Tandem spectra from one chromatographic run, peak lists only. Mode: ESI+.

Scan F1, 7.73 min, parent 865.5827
strong (>30%): 184.075 603.535 604.535 605.542 606.553
medium (5-30%): 84.095 132.080 137.135 151.151 185.077 203.067 211.137 247.238 264.271 265.254 282.275 283.122 283.288 323.298 339.276 359.331 426.337 445.266 463.275 520.500 521.511 565.339 602.421 607.562 647.881 682.662 736.321 749.390 768.571 800.707 832.375

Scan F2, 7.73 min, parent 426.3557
strong (>30%): 85.032 426.356
medium (5-30%): 86.036 107.091 121.105 129.082 135.118 144.103 145.107 174.987 265.252
weak (<5%): 83.088 93.071 95.089 97.067 97.105 102.092 107.110 109.119 111.050 111.116 119.087 136.127 177.122 194.051 222.126 236.242 238.147 241.146 247.253 265.103 283.186 353.197 367.292 368.185 374.218

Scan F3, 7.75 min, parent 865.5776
strong (>30%): 184.072 603.529 604.545 605.547
medium (5-30%): 86.104 95.088 97.108 140.072 149.131 155.011 185.073 259.104 264.271 265.256 267.265 305.180 319.269 359.162 478.329 495.449 520.511 521.503 522.529 601.505 606.545 607.561 633.844 655.558 680.622 684.569 704.476 774.378 782.572 809.558 848.563 862.635

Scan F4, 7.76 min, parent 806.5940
strong (>30%): 184.073
medium (5-30%): 146.982 203.179 337.270 361.270 604.529 605.539
weak (<5%): 86.101 125.006 147.120 184.114 185.082 187.142 189.165 247.250 274.084 338.271 339.285 362.275 385.268 385.299 387.294 446.336 497.381 603.535 606.551 619.569 625.515 665.592 666.593 667.595 669.602 748.493 749.504 802.696 804.568

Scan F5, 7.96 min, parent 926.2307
strong (>30%): 922.009 923.020
medium (5-30%): 924.016
weak (<5%): 274.095 334.207 403.785 498.279 531.292 606.600 611.410 632.370 656.847 667.587 761.974 768.588 785.106 789.431 796.465 816.936 817.495 825.044 845.165 869.642 882.872 896.473 916.459 922.259 923.117 924.582

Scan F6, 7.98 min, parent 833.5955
strong (>30%): 184.074
medium (5-30%): 185.085 361.271 387.286 575.499 652.525 695.628 774.507 830.696
weak (<5%): 104.109 109.107 121.103 129.061 153.128 177.160 203.183 265.253 361.345 365.310 473.192 475.353 548.280 576.504 577.539 632.496 649.523 650.691 651.515 651.553 679.218 691.609 693.590 742.475 747.488 773.501 831.688

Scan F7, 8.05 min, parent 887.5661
strong (>30%): 184.076 341.303 627.535 628.537 629.544
medium (5-30%): 179.177 203.177 269.223 283.019 342.312 343.310 361.271 605.540 625.518 630.542 631.554 885.541
weak (<5%): 97.068 107.092 135.124 163.150 184.137 189.180 268.269 284.257 339.284 365.189 366.125 461.344 606.540 626.524 629.661 741.423 768.593 774.686 809.399

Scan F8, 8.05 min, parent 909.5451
strong (>30%): 184.074 283.020
medium (5-30%): 97.102 115.078 184.052 185.078 227.171 253.142 284.023 294.160 312.155 367.141 438.738 528.184 571.800 622.379 628.539 629.540 629.607 630.564 631.557 648.508 649.512 650.523 651.560 660.289 667.532 670.872 909.543
weak (<5%): 146.102 443.272 534.395 551.512 574.390 632.592 845.417

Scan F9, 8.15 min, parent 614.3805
strong (>30%): 138.058 168.068 186.076 204.086 264.267 520.510
medium (5-30%): 126.058 139.059 144.066 252.266 265.270 282.280 366.130 502.496 503.505 504.510 521.508 522.509
weak (<5%): 96.045 97.035 99.048 135.120 138.146 140.067 169.071 187.082 189.085 205.087 212.220 253.303 282.309 283.271 323.222 367.140 490.497 605.369

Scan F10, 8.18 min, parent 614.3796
strong (>30%): 138.057 168.066 186.076 204.086 264.269 520.509
medium (5-30%): 126.061 139.060 140.061 144.068 156.064 205.092 252.272 256.272 265.273 282.281 366.136 367.142 490.500 502.500 503.499 504.517 521.511
weak (<5%): 85.028 96.056 109.101 121.103 165.090 169.075 186.141 311.128 329.171 392.263 440.348 502.269 522.521

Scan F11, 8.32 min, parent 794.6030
strong (>30%): 184.075
medium (5-30%): 605.548 606.550 607.556 733.510 735.526 792.584 794.600
weak (<5%): 146.982 185.076 265.252 342.309 353.286 589.554 651.537 652.537 731.503 734.510 736.537 737.539

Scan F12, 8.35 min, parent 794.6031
strong (>30%): 184.074
medium (5-30%): 185.079 605.548 606.551 733.513 792.584 794.602
weak (<5%): 146.983 339.287 587.543 607.552 651.533 734.511 735.520 736.529 737.549 791.578

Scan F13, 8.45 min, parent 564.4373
strong (>30%): 104.110 184.076 564.437
medium (5-30%): 86.100 105.113 125.003 282.277
weak (<5%): 86.072 98.988 103.940 104.136 125.035 125.102 140.070 143.014 166.065 175.072 181.032 185.072 191.151 199.041 200.150 240.102 267.265 310.306 327.339 328.341 393.226 448.291 503.278 504.260 505.267 546.419 561.329 562.410 562.534

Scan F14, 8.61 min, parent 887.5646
strong (>30%): 184.076 627.533 628.534
medium (5-30%): 185.077 203.176 283.019 341.305 342.310 625.504 626.508 629.544 630.552 631.559
weak (<5%): 98.991 129.073 135.120 143.088 171.119 186.084 245.236 259.169 265.258 336.181 337.288 339.297 341.423 384.251 403.227 654.562 665.528 707.501 770.584 772.598 799.747 884.673 885.044

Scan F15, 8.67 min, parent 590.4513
strong (>30%): 104.110 184.074 590.447
medium (5-30%): 105.114 125.002 240.099 588.439
weak (<5%): 86.102 95.092 96.918 97.071 111.118 135.120 143.028 151.150 184.110 185.078 262.081 307.103 334.370 343.197 348.253 359.352 427.299 572.440 573.453 587.554 588.544

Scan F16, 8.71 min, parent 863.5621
strong (>30%): 184.073 603.530 604.535
medium (5-30%): 113.100 147.984 161.135 168.068 185.078 223.102 247.235 251.946 262.047 325.121 337.279 341.308 389.288 400.265 407.253 415.391 469.320 601.521 602.542 605.544 606.555 679.548 684.655 721.657 722.643 744.587 745.581 746.599 747.601 794.600 800.538 802.541 807.641

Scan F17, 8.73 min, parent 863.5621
strong (>30%): 184.074 603.536
medium (5-30%): 184.170 203.182 264.259 337.277 387.291 389.297 412.278 601.513 602.527 604.531 605.544 746.599 793.583 801.556 859.602 860.606 861.637
weak (<5%): 137.099 149.095 186.082 268.217 319.245 340.300 353.038 365.314 502.496 521.509 581.314 606.566 733.495 742.609 744.583 796.522 859.547

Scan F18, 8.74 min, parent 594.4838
strong (>30%): 104.110 184.075 594.484
medium (5-30%): 125.002 185.078 240.101 365.204 591.472 592.461
weak (<5%): 158.117 179.180 184.112 195.096 310.322 325.231 390.184 462.261 576.483

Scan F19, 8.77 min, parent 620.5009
strong (>30%): 104.110 184.075 620.500
medium (5-30%): 105.112 125.003 149.137 181.035 206.145 263.134 310.300 352.937 411.342 439.345 519.404 520.827 558.384 618.494

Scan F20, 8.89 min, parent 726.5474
strong (>30%): 339.290 542.488 666.484
medium (5-30%): 146.985 164.007 184.074 185.078 337.274 340.292 361.275 363.287 390.272 392.287 543.488 544.505 585.524 586.530 587.530 589.549 667.485 681.480
weak (<5%): 81.076 97.108 109.104 111.118 203.184 263.233 265.251 266.288 307.288 308.300 364.259 365.308 542.560 669.488 724.505

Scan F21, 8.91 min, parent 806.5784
strong (>30%): 184.074
medium (5-30%): 146.984 185.078 361.273 625.515 749.506
weak (<5%): 125.000 203.179 337.273 339.289 362.273 363.282 389.301 446.338 603.534 605.543 623.497 626.518 627.525 665.577 667.612 745.489 746.510 747.485 747.513 750.512 751.528 804.566

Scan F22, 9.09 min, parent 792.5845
strong (>30%): 184.074 605.550
medium (5-30%): 606.553 733.514 735.532 792.589
weak (<5%): 86.101 125.001 146.984 185.078 186.081 267.269 339.286 341.305 352.289 587.542 588.547 589.554 603.535 604.535 607.558 609.521 611.536 653.552 731.497 734.513 736.535 737.542 788.611 790.572

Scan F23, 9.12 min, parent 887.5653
strong (>30%): 184.075 627.539
medium (5-30%): 131.092 185.076 214.171 283.020 284.022 341.304 605.577 625.514 628.536 629.560 884.663 884.729
weak (<5%): 86.104 111.120 127.151 133.100 151.153 163.148 285.243 296.089 395.315 414.274 589.559 604.516 631.583 829.553 883.756 885.540 887.565

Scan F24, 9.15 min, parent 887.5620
strong (>30%): 184.075 341.303 627.526
medium (5-30%): 109.030 121.105 185.076 203.179 267.260 287.237 343.252 361.268 446.348 625.520 628.533 629.550 770.599 772.615 778.811 862.597 885.727
weak (<5%): 119.088 175.112 175.145 224.102 442.267 444.952 627.659 630.550 704.485 812.648 883.676 884.637

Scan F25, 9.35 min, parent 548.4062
strong (>30%): 376.393 394.403
medium (5-30%): 85.034 98.989 377.397 395.411 474.383 530.396 548.409
weak (<5%): 84.082 184.073 198.052 208.221 264.273 282.276 359.363 396.410 475.360 531.388 532.404 546.352

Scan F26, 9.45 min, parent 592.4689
strong (>30%): 104.110 184.075 592.465
medium (5-30%): 86.101 104.131 105.115 125.004 185.076
weak (<5%): 98.987 101.062 121.030 122.117 143.020 155.007 181.027 184.047 184.139 308.215 381.187 391.384 403.314 533.407 574.462 590.457

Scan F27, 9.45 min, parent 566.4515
strong (>30%): 104.111 184.076 282.278 566.451
medium (5-30%): 185.075 249.216 264.267 281.289 310.306 311.314 312.316 328.339 349.154 419.305 527.350 548.444

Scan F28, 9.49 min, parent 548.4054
strong (>30%): 376.393
medium (5-30%): 83.091 95.089 128.147 133.978 142.027 155.024 171.118 181.035 184.072 205.190 208.213 223.130 250.254 377.393 378.400 394.402 395.407 407.390 474.373 530.410 531.398 548.401
weak (<5%): 196.207 333.338

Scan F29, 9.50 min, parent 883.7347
strong (>30%): 184.075
medium (5-30%): 185.078 879.710 880.710 881.718
weak (<5%): 125.003 131.088 173.156 185.124 186.085 239.123 283.003 307.971 342.307 456.237 485.314 526.310 567.459 625.545 626.542 627.543 628.540 726.554 760.579 771.622 820.639 823.615 825.510 881.482 881.596 883.725

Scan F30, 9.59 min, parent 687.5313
strong (>30%): 184.075
medium (5-30%): 125.001 153.131 163.153 185.073 325.272 327.304 339.288 340.294 508.384 549.480
weak (<5%): 259.115 550.516 573.486

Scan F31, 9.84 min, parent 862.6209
strong (>30%): 184.074 262.253 518.494
medium (5-30%): 186.075 207.999 250.255 263.259 280.267 387.289 389.309 488.470 500.488 501.492 519.497 603.530 842.589 843.602
weak (<5%): 90.063 95.085 185.082 227.182 281.264 296.255 340.296 469.266 502.490 519.150 526.329 573.249 704.573 723.664 799.492 801.530 842.645 844.588 859.555

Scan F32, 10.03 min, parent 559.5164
strong (>30%): 557.434 559.516
medium (5-30%): 135.118 162.018 363.164 371.201 427.207

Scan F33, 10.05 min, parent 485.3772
strong (>30%): 326.287
medium (5-30%): 83.088 87.009 95.090 97.105 140.110 168.105 172.079 173.131 184.209 188.083 200.076 263.173 268.301 269.302 286.040 292.305 298.268 309.265 310.309 327.290 336.369 381.334 382.367 383.369 439.364 440.366 482.413 485.378
weak (<5%): 266.289 272.129 280.293 337.258 380.347 468.353 482.289

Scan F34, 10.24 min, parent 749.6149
strong (>30%): 184.075
medium (5-30%): 185.076 605.547 606.551 746.606
weak (<5%): 164.009 186.074 361.270 362.275 364.261 387.283 389.302 604.533 607.554 611.541 747.606

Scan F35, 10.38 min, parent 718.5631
strong (>30%): 184.074
medium (5-30%): 575.500 577.517 578.519
weak (<5%): 95.091 96.095 109.102 135.118 185.077 239.237 263.242 265.252 306.284 307.298 339.292 378.281 576.508 577.588 579.519 718.572

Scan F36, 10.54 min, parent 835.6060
strong (>30%): 184.074
medium (5-30%): 361.275 389.307 474.373 651.531 652.551 777.528
weak (<5%): 86.121 146.985 185.081 268.001 313.194 340.297 362.275 363.287 363.994 500.380 507.381 548.333 631.567 652.599 653.549 654.536 660.498 676.612 692.606 694.639 695.621 769.624 775.513 777.585 778.495 830.470 831.679 833.726 835.595

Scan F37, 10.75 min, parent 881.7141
strong (>30%): 184.074
medium (5-30%): 161.070 171.110 185.076 305.979 520.502 728.479 817.362 878.689 879.683
weak (<5%): 184.111 518.491 592.475 603.541 862.502 878.624

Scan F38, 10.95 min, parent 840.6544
strong (>30%): 184.073
medium (5-30%): 146.984 185.077 262.052 335.325 363.295 659.530 777.545 782.550 785.560 837.605 838.625
weak (<5%): 109.100 162.958 186.074 503.432 574.162 597.475 639.609 653.556 654.527 654.578 658.514 662.785 778.543 782.496 783.518 784.562 785.487 836.618

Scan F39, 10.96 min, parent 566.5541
strong (>30%): 264.268 282.276
medium (5-30%): 122.103 252.266 253.263 265.272 283.282 293.299 509.462
weak (<5%): 327.341

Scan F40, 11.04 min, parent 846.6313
strong (>30%): 184.074
medium (5-30%): 146.983 185.081 785.541 787.547 789.586 844.610
weak (<5%): 93.077 119.088 186.084 315.153 564.492 641.572 642.587 643.589 644.855 661.561 664.580 667.592 761.567 784.521 786.550 788.560 790.577 791.543 809.564 824.462

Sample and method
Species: Homo sapiens
Acquired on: maXis
Preparation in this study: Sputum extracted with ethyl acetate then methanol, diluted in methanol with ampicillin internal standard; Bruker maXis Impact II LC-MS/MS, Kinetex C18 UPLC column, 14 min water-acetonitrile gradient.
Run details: extract: ethyl acetate and methanol; clinical group: cystic fibrosis; method: Bruker maXis Impact II, C18 reversed-phase LC-MS/MS; material: sputum
Data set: Longitudinal CF Sputum Samples
MassIVE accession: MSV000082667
